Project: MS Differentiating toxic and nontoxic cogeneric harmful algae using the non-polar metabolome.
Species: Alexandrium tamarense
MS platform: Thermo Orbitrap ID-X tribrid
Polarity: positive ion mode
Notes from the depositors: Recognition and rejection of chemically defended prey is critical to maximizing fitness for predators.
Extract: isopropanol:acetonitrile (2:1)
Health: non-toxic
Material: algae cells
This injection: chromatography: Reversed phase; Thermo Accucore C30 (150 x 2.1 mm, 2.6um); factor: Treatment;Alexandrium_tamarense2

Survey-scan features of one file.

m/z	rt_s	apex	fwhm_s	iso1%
887.717	413	7.7e5	5	-
842.687	413	7.3e5	4	-
640.624	414	4.1e6	3	45
876.729	414	3.4e6	4	67
826.714	414	2.7e6	3	50
654.640	414	1.6e6	3	42
1749.303	414	1.0e6	2	146
1178.865	414	9.8e5	4	61
920.792	414	9.8e5	4	62
1381.928	414	9.5e5	3	96
720.614	414	8.2e5	2	-
830.667	414	8.0e5	4	-
901.769	414	8.0e5	7	-
1147.822	414	7.7e5	4	-
855.669	414	7.4e5	4	-
598.577	414	6.9e5	3	-
820.646	414	3.1e6	3	41
902.745	414	2.3e6	4	70
838.604	414	1.7e6	3	-
837.601	414	1.7e6	4	-
952.796	414	1.3e6	6	89
806.687	414	1.2e6	12	-
928.739	414	1.2e6	4	64
812.656	414	1.1e6	7	-
966.812	414	9.8e5	3	64
1096.802	414	8.6e5	3	-
872.734	414	7.6e5	7	79
1010.781	415	2.1e6	4	64
1016.828	415	1.6e6	6	77
890.687	415	1.5e6	3	54
813.659	415	1.1e6	5	39
978.811	415	7.1e5	6	-
1002.812	415	2.7e6	5	90
835.642	415	1.2e6	4	58
900.765	415	9.5e5	7	-
770.630	415	8.3e5	3	51
764.575	415	6.9e5	13	-
937.689	416	3.0e6	3	75
902.745	416	2.8e6	3	-
331.284	416	1.5e6	5	27
916.651	416	1.2e6	3	-
839.674	416	8.5e5	2	48
659.467	416	8.2e5	6	-
1015.758	416	8.1e5	3	-
989.721	416	6.9e5	8	63
908.734	416	3.7e6	17	64
901.584	416	2.9e6	4	67
1178.917	416	2.0e6	4	99
915.648	416	1.2e6	4	-
313.274	416	9.0e5	5	-
869.558	416	8.4e5	4	51
1002.776	416	7.0e5	8	75
898.692	417	3.7e6	4	65
926.745	417	3.6e6	7	73
872.677	417	3.4e6	4	62
980.770	417	3.3e6	4	76
744.593	417	2.9e6	3	54
860.734	417	2.8e6	5	66
994.786	417	2.4e6	3	72
837.658	417	2.1e6	7	-
780.629	417	1.3e6	6	-
914.724	417	1.1e6	4	-
1192.881	417	8.7e5	4	71
904.797	417	8.2e5	3	61
947.769	417	7.5e5	6	-
972.708	417	7.0e5	3	91
905.685	417	6.6e5	6	-
1030.786	418	4.9e6	4	72
1044.802	418	3.4e6	4	71
982.750	418	2.6e6	8	64
886.749	418	1.3e6	4	-
794.687	418	1.0e6	4	49
1052.828	418	9.8e5	4	-
972.792	418	8.5e5	4	-
856.682	418	7.7e5	3	81
768.672	418	7.2e5	6	71
1042.844	418	6.6e5	9	-
941.663	418	3.2e6	4	52
988.739	418	1.6e6	4	-
810.718	418	1.2e6	4	65
1880.385	418	1.0e6	2	-
1016.849	418	9.5e5	3	50
1009.768	418	6.4e5	7	-
1054.297	419	4.4e6	3	-
1020.802	419	4.3e6	7	80
965.663	419	2.5e6	4	78
946.771	419	1.7e6	4	43
631.564	419	1.3e6	3	38
964.708	419	1.2e6	4	-
746.630	419	1.2e6	4	60
559.436	419	6.5e5	4	-
822.661	419	3.7e6	3	50
839.616	419	3.4e6	3	55
862.692	419	2.7e6	3	65
964.739	419	2.5e6	4	60
1218.949	419	1.5e6	3	63
949.790	419	1.2e6	3	53
986.781	419	1.1e6	4	-
1081.308	419	9.9e5	3	83
928.761	419	9.1e5	8	-
923.765	419	8.4e5	3	-
810.697	419	8.4e5	9	79
1753.334	419	7.6e5	3	116
890.724	419	7.5e5	3	75
781.633	419	6.4e5	8	-
952.760	420	2.9e6	7	71
917.579	420	2.4e6	4	76
852.729	420	2.0e6	4	45
652.624	420	1.8e6	3	42
948.786	420	1.1e6	3	-
1028.828	420	1.1e6	7	80
838.661	420	8.5e5	8	-
810.661	420	2.0e6	9	61
878.745	420	1.4e6	7	-
1042.805	420	1.2e6	3	60
916.797	420	1.2e6	4	44
758.630	420	1.1e6	6	-
740.619	420	6.6e5	5	-
1053.832	420	6.3e5	6	-
929.615	421	3.5e6	5	70
808.703	421	2.8e6	4	55
902.781	421	2.6e6	4	49
1068.820	421	1.9e6	4	67
695.561	421	1.9e6	3	42
905.764	421	1.8e6	4	-
892.703	421	1.8e6	3	62
992.791	421	1.8e6	3	69
963.705	421	1.6e6	4	-
734.630	421	1.6e6	4	44
848.676	421	1.5e6	3	-
682.598	421	1.4e6	3	-
878.781	421	1.3e6	3	45
889.690	421	9.2e5	6	-
915.705	421	9.2e5	3	-
1573.967	421	8.0e5	3	101
940.739	421	1.9e6	4	-
846.661	421	1.7e6	2	-
942.755	421	1.4e6	4	62
963.784	421	9.0e5	3	-
942.812	421	8.2e5	13	-
970.786	422	4.3e6	5	90
917.663	422	1.8e6	4	82
891.648	422	1.6e6	7	73
876.729	422	1.6e6	6	66
928.797	422	1.5e6	12	59
832.682	422	1.3e6	4	64
928.739	422	1.2e6	3	73
935.753	423	4.2e6	8	-
898.692	423	3.6e6	4	-
954.776	423	3.6e6	4	86
996.802	423	3.5e6	4	80
784.645	423	3.4e6	6	43
938.780	423	1.3e6	6	-
860.725	423	1.2e6	9	-
1158.818	423	8.4e5	4	79
1004.828	423	8.0e5	6	-
928.759	423	7.1e5	2	-
1781.364	423	7.1e5	3	-
1056.802	423	2.7e6	4	75
697.718	423	2.6e6	3	37
918.718	423	1.4e6	6	52
711.734	423	1.2e6	3	41
988.796	423	1.1e6	6	85
1858.400	423	8.1e5	2	-
1831.382	423	7.7e5	2	124
967.679	424	3.3e6	4	77
990.755	424	3.2e6	4	-
882.698	424	3.0e6	4	60
1070.818	424	1.7e6	4	74
954.812	424	1.4e6	8	77
980.791	424	1.2e6	4	49
788.656	424	1.1e6	11	56
173.449	424	1.1e6	9	-
992.761	424	9.3e5	3	-
991.679	424	8.5e5	4	81
1124.833	424	7.7e5	3	-
1907.413	424	6.9e5	2	148
991.800	424	6.8e5	6	-
859.722	424	5.1e6	13	-
742.635	424	4.6e6	3	46
772.645	424	9.5e5	4	58
784.703	424	7.5e5	5	73
757.675	424	7.1e5	3	-
1606.153	424	6.4e5	3	151
987.784	424	6.3e5	9	-
979.816	424	6.2e5	15	-
1056.820	425	3.2e6	3	75
920.771	425	3.1e6	3	68
834.718	425	2.9e6	3	52
716.619	425	2.5e6	3	51
849.680	425	2.4e6	4	29
888.764	425	1.7e6	5	-
841.632	425	1.7e6	3	48
937.769	425	1.6e6	6	-
810.719	425	1.3e6	6	-
811.722	425	1.2e6	4	-
815.675	425	1.1e6	9	42
1030.805	425	1.0e6	4	63
814.671	425	9.2e5	10	-
968.828	425	7.0e5	9	65
